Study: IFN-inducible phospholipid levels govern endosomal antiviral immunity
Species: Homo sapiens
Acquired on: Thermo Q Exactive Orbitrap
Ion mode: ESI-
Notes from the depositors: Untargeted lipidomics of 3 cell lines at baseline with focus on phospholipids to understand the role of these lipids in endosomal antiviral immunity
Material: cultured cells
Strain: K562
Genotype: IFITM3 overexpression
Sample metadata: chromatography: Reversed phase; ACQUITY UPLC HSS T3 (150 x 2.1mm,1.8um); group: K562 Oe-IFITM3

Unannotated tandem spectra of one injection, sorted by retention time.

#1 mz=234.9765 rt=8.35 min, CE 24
59.0125 999
191.9840 56
233.1550 45
207.9521 43
234.9767 34
154.9086 34
154.8895 29
77.9655 28
59.0693 25
52.0698 25

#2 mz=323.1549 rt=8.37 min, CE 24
323.1544 999
191.0560 511
92.0755 402
101.9586 240
220.8665 213

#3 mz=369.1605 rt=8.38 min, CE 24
118.8294 999
93.4367 845
50.0405 763
74.0238 744
58.6704 704

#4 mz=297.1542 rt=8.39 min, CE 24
297.1537 999
92.0751 72
99.8837 24

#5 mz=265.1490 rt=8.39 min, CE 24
265.1492 999
246.9244 304
61.9869 295
91.9965 284
167.1696 269
93.9962 243
53.9746 218

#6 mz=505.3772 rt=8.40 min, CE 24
59.0126 999
392.4309 244
443.3863 203
102.1375 198
196.1794 176

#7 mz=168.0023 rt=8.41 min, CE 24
83.0237 999
61.9871 659
61.1749 117
66.2240 99
50.6594 90

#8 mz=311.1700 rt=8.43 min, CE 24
311.1696 999
183.0125 18
273.0851 12
59.0123 9
211.9254 8
53.9378 7

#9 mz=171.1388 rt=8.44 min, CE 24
171.1384 999
127.1121 283
89.0229 135
59.0124 128
154.9468 122
168.9887 116
103.9550 101
61.9869 97
153.0916 94
82.8841 81

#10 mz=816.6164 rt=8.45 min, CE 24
279.2332 999
281.2487 624
701.2069 388
77.1037 334
250.1173 317
136.0598 271
62.9757 248
58.9051 248

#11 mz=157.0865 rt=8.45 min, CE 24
115.9196 999
100.9325 312
113.9251 216
157.0867 168
98.9380 74
57.9743 62
116.9277 51
113.0962 50
59.0125 47
99.9240 33

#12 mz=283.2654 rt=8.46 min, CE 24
283.2649 999
281.2499 78

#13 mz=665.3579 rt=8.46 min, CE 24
665.3506 999
92.0757 959
225.2225 437
388.8759 358
154.0465 326

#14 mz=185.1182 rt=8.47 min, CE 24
185.1179 999
115.9197 580
59.0124 212
141.1283 190
116.9277 170
95.9539 170
62.9109 158

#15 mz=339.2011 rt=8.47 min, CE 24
339.2007 999
132.0332 12
51.0481 11
96.9098 11
61.9870 11

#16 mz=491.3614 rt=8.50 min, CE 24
404.6655 999
404.6087 991
401.2992 985
294.6509 941
255.2820 903
74.7173 833
61.6816 768

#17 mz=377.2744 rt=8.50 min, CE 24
170.6737 999
113.5105 938
168.4123 879
153.6776 816
73.6683 668
53.9415 610

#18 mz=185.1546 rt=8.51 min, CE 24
185.1540 999
115.9197 207
141.0919 128
61.9871 124
98.8704 102
183.1370 101
80.0684 82

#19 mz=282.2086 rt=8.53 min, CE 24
282.2080 999
280.2363 337
239.2030 269
230.9583 263
97.0159 238
60.0022 232

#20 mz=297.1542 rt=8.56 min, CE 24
297.1539 999
253.1527 26
122.9768 25
201.0616 24
51.9318 20

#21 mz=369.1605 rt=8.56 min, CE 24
92.0761 999
262.3019 858
320.9719 848
88.0595 843
162.0529 777

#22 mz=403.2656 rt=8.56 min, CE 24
403.2643 999
261.0824 212
75.9686 201
134.5684 198
56.6014 196

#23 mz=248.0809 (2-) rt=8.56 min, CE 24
248.0806 999
198.5855 128
382.7438 127
68.6754 126
244.9028 124
69.5824 121
137.6399 120
92.1577 117
75.3515 113
185.9300 111

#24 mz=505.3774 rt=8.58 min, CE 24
59.0124 999
112.4885 164
61.9869 146
62.2080 127
88.7052 122
171.7532 119
75.2296 110
59.3103 105
50.5576 103
69.7087 98

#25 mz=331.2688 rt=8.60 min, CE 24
331.2672 999
92.0744 226
112.9846 220
132.0538 218

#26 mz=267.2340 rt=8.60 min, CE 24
267.2335 999
265.1488 185
92.0751 111
129.0000 84

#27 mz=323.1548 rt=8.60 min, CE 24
323.1556 999
70.0508 329
197.1475 309
86.9734 296

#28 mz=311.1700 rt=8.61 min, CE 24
311.1696 999
183.0118 22
94.0933 9
78.9010 8

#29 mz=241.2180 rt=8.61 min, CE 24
241.2177 999
61.9869 53
110.9887 28
52.9181 22
55.9474 20

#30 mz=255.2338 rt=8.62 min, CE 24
255.2335 999
253.2184 21

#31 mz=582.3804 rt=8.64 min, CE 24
283.2655 999
135.0846 258
506.0242 252
502.8224 250
119.0513 223
58.0293 207
64.0530 205

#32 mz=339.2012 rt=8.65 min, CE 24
339.2008 999
141.0714 15
183.0125 13
92.0733 13
280.1789 12
119.9121 11
118.1263 11

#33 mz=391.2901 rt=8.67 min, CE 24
59.0125 999

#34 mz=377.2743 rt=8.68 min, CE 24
92.0745 999
169.9935 583
282.5508 547
66.3363 537
50.4699 489
94.2767 484
57.2839 426

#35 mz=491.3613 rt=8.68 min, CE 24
92.0760 999
315.0844 439
168.2030 437
305.6711 381
387.3157 379
164.0124 375
71.0208 364
82.9707 314

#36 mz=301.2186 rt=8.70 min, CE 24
301.2191 999
165.8137 313
92.0641 302
74.9765 266

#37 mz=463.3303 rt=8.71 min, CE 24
59.0124 999
61.9869 732
311.1683 201
54.9853 146

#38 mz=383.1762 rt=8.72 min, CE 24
59.0125 999
323.1534 212
92.0764 167
324.1595 128

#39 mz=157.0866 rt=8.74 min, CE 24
115.9197 999
100.9325 360
113.9251 253
157.0866 129
98.9378 76
57.9742 69
59.0125 67
113.0962 63
116.9277 38
89.0234 29

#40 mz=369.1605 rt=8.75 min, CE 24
92.0740 999
174.0435 838
61.9869 830
229.9492 812
281.8637 803
353.3371 757
189.0146 709
207.1588 707
93.1301 621
68.0351 604

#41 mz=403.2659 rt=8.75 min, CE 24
403.2655 999
269.0353 222
61.9868 170
351.6615 128
371.7103 111

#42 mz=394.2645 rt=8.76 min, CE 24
59.0125 999
61.9869 331
60.0157 146
311.1694 118
325.1872 103
89.9289 78

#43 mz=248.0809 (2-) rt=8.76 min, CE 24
248.0809 999
92.0725 262
92.0775 165
305.9897 165
98.9076 148
131.8074 141
64.5701 121
63.5757 119

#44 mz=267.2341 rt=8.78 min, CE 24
267.2332 999
92.0735 120
265.1495 84
117.9743 75
185.0457 69

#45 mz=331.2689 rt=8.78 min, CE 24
331.2700 999
269.8357 177
55.0078 131
55.9720 129
53.9870 128

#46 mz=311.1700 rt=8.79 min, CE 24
311.1696 999
93.0262 11
92.0743 10
151.8953 10
149.9874 9
59.9692 8

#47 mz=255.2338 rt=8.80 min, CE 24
255.2334 999
253.2163 21

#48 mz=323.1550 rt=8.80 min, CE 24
323.1573 999
191.0557 497
51.0695 300
62.9630 261

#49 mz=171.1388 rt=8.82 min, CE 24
171.1387 999
127.1116 314
125.8918 170
61.9871 127
134.8649 120
154.9470 118
59.0124 110
83.0238 109
89.0230 106
71.0491 106

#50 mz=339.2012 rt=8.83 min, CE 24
339.2006 999
194.9757 13
95.0622 12
148.1623 12
69.0839 12
79.9105 11

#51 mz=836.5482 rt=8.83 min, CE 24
255.2343 999
283.2644 730
419.2565 724
311.2951 548
618.8261 509
435.6719 508
448.9819 458
102.8475 401
109.9495 374

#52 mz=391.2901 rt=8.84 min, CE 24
59.0125 999
331.2686 32

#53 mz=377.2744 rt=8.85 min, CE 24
108.6118 999
213.3405 989
332.9412 935
82.2465 823
55.2278 779
52.6689 776
59.5196 774
57.8748 711

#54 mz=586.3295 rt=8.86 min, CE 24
61.9870 999
225.2750 125
243.7677 116
196.8952 115
92.0720 110

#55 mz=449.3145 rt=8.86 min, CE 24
92.0750 999
353.9097 371
126.0270 336
61.9870 317
69.8990 314

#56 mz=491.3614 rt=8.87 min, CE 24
92.0725 999
92.0027 406
81.9202 388
410.1433 376
60.9205 282
60.9726 270

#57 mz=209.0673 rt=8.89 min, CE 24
209.0673 999
76.9687 255
92.0729 227
152.0991 186
59.0125 160

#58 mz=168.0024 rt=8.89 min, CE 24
83.0238 999
61.9870 706
125.0964 225
125.0710 184
73.0359 146
59.0124 133
128.1506 130

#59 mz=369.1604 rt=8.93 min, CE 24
61.9871 999
311.1713 983
161.4026 972
95.2480 927
142.4509 848
274.3543 823
62.3421 813
270.6340 802
51.3634 672
54.6438 666

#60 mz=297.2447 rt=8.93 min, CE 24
297.2440 999
214.1559 262
167.9457 218

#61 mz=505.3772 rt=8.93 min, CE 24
59.0125 999
364.4032 127
432.2869 126
472.7606 124
459.9826 114
167.0025 113
448.3417 112
175.7899 98

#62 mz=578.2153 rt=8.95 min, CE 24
61.9870 999
92.0745 548
574.3696 295
206.8190 249
113.9532 235
95.0886 228
405.6796 225
195.8981 208
103.8860 199
70.9428 182

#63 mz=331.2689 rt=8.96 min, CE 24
331.2690 999
159.3327 190
261.2828 177
50.0358 162
55.6991 159
103.7495 159
96.5133 154
50.1847 137

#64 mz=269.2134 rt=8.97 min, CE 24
269.2140 999
59.0126 922
267.2335 544
187.0656 140

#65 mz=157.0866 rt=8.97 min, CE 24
115.9197 999
100.9324 253
113.9254 227
157.0865 148
98.9378 64
59.0124 64
57.9743 50
113.0958 47
116.9277 41
89.0230 35

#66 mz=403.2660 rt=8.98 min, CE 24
403.2639 999
271.0307 201
61.9869 192
296.0849 189
216.8343 176
337.3109 166
78.0148 142

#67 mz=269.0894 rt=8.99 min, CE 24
59.0126 999
267.2332 492
221.2197 190
61.9871 156
104.9873 148

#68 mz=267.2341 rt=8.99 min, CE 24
267.2345 999
265.1475 313
241.0192 173
68.9296 155
59.9725 130

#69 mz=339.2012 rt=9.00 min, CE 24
339.2007 999
296.1901 13
59.9962 10
74.8886 10
84.9030 10

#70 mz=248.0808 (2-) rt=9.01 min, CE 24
248.0801 999
61.9868 178
448.4489 169
179.3470 156
93.0093 148
395.0725 136
141.7441 135
304.5786 135
86.9261 134
54.1604 117

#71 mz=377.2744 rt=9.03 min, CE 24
335.0078 999
52.9832 727

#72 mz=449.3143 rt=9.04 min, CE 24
92.0726 999
171.8814 574
136.9915 506
130.0004 436

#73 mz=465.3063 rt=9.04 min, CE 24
465.3056 999
61.9869 495
59.0124 350
92.0761 221
92.0710 104

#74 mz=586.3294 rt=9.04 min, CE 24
61.9870 999
230.9546 161
552.9773 161
126.1032 132
97.8846 125

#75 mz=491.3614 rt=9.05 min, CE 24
92.0723 999
313.6950 524
92.0772 519
111.8804 497

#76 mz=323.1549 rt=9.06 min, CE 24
323.1569 999
61.9872 390
76.0210 310
131.1174 304
204.2459 303

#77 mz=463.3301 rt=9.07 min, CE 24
59.0126 999
61.9869 492
443.0432 201
377.3483 170
372.3023 169
51.9605 145
66.9646 121

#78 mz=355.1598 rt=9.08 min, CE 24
355.1591 999
116.9275 416
255.2335 141
99.9249 109
61.9870 100
115.9196 92
92.0754 91
123.0500 77
91.0302 68
177.1238 68

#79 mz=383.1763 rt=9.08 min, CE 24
59.0126 999
323.1541 321
297.1513 137
92.0727 95

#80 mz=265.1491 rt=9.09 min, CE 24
265.1493 999
123.9495 221
102.1332 197
96.9581 195

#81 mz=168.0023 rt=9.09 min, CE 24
83.0238 999
61.9871 701
62.9307 101

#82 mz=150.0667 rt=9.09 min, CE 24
65.9971 999
65.0131 901
92.0758 773
61.9869 753
150.0661 646
118.8988 570
105.0695 559
63.9912 519
92.0245 478
136.0155 406

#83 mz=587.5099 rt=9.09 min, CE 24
255.2335 999
61.9870 310
256.2369 97
92.0768 50
312.1137 37
202.2045 36
52.9467 26

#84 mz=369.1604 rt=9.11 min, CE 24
237.1195 999
208.9661 978
243.0340 803
56.9038 770

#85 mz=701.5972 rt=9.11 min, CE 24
255.2334 999
256.2370 130
61.9870 106
281.2494 86
92.0764 77
504.2357 56
171.0159 54
211.9862 50
156.1419 50
120.8744 49

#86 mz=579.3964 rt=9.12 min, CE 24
255.2338 999
61.9870 349
256.2371 288
92.0759 141
409.0832 100
308.1502 93
228.2161 87

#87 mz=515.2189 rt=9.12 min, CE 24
383.1213 999
61.9868 302
435.3505 289
82.9814 255
54.9612 234

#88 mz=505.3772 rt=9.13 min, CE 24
59.0125 999
61.9869 99
92.0743 98
120.0839 83
206.2461 70
239.1711 69

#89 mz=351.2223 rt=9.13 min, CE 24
255.2337 999
256.2372 180
61.9870 95
246.0685 93
287.9141 89
204.2095 88
92.0726 83

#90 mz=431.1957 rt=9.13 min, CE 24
431.1934 999
255.2335 820
92.0764 500
59.0125 420
147.1711 363
349.6501 356
153.1231 292
100.9042 273
101.8517 247

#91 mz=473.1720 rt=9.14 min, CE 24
61.9869 999
341.0741 834
92.0749 480
369.2141 362
62.0183 259

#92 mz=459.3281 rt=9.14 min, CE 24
459.3268 999
298.3134 306
415.0288 293
102.3537 261
107.5989 258
73.8405 251
65.3099 246
69.4771 233

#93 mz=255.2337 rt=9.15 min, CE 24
255.2333 999
255.1785 7

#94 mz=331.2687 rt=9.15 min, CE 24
331.2685 999
92.0732 312
114.8905 145
183.1818 143
57.0797 126
65.0977 124

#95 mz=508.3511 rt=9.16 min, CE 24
61.9869 999
59.0124 354
394.0894 215
103.0506 172

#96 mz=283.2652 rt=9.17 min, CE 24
283.2649 999
281.2485 70

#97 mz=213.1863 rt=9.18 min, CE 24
213.1857 999
168.9886 138
61.9868 102
180.0334 75
180.8587 62
197.9930 61
92.0744 49
184.0528 49
177.7916 43
59.0125 42

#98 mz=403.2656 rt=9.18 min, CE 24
403.2647 999
269.0338 146
92.0743 128
61.9869 102

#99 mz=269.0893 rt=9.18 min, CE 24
59.0125 999
267.2341 508
201.1973 177
171.1506 171
236.8689 167
112.9868 167
80.0073 149

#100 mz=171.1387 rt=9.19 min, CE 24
171.1384 999
127.1118 271
154.9465 259
153.0905 133
61.9869 133
89.0230 121
125.8915 109
125.0961 108
168.9887 108
151.0047 97

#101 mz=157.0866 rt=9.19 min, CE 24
115.9196 999
100.9326 312
113.9252 240
157.0865 167
98.9379 79
57.9743 59
116.9272 54
113.0960 51
59.0123 46
89.0229 36

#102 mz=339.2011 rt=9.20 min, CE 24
339.2007 999
61.9870 83
255.2333 59
256.2348 15
138.0794 12

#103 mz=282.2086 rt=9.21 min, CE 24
282.2083 999
61.9868 384
239.2032 297
97.0158 281
97.9995 255
77.9443 242

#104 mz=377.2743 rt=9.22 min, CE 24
335.7122 999
175.1410 983
231.9174 919
333.0327 909
78.1093 874

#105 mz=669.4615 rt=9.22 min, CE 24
187.0973 999
125.0960 803
669.4642 704
602.0192 437
146.0757 418
51.9843 322

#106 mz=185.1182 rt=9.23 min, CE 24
185.1177 999
115.9198 369
61.9870 237
141.0914 194
119.9521 160
59.0124 159
182.1833 159
154.1934 158
176.8841 150
142.1225 150

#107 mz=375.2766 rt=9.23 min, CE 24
92.0766 999
92.0717 762
210.1410 735
352.9594 642
105.1219 634
127.0461 564
123.9765 562

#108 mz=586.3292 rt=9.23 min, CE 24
61.9871 999
255.2331 813
284.0203 93
89.0182 86
180.8385 83

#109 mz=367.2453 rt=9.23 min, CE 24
319.3305 999
174.1779 974
83.0322 842
100.8885 833
202.7817 827
79.0557 817

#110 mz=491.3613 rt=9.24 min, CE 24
92.0760 999
92.0710 536
450.3069 521
248.9394 422
74.9754 375

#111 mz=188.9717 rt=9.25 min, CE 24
160.9761 999
92.0743 341
61.9870 205
121.0285 193
59.0124 178
125.0965 177

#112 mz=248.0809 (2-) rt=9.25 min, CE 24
248.0800 999
61.9869 351
289.3686 206
92.2016 183
128.4429 175
170.5597 170
140.7644 166
68.9207 142
51.6903 141
59.1185 140

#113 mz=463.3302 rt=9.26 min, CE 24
59.0125 999
61.9870 550
162.9095 110
109.9138 108
134.9736 100

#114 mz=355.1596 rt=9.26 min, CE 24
355.1593 999
116.9274 456
92.0763 438
92.0712 344
255.2315 248
341.9102 247
99.9247 203

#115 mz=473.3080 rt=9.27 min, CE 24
473.3049 999
61.9870 925
341.0750 749
383.1217 410
459.1385 338
141.8443 293
171.1706 286
312.8513 274

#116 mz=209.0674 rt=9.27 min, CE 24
209.0665 999
76.9689 376
61.9870 294
59.0124 193
119.9617 168
82.0050 159
177.8589 154
160.9357 147

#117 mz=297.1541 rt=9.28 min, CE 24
297.1538 999
92.0745 75
182.2213 22
156.9859 20
55.0572 20

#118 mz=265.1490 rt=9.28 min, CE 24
265.1478 999
160.5608 187
149.1997 181
193.2628 170
111.1639 167
258.3747 166
60.0995 165
58.8173 147
61.9870 147
96.9589 142
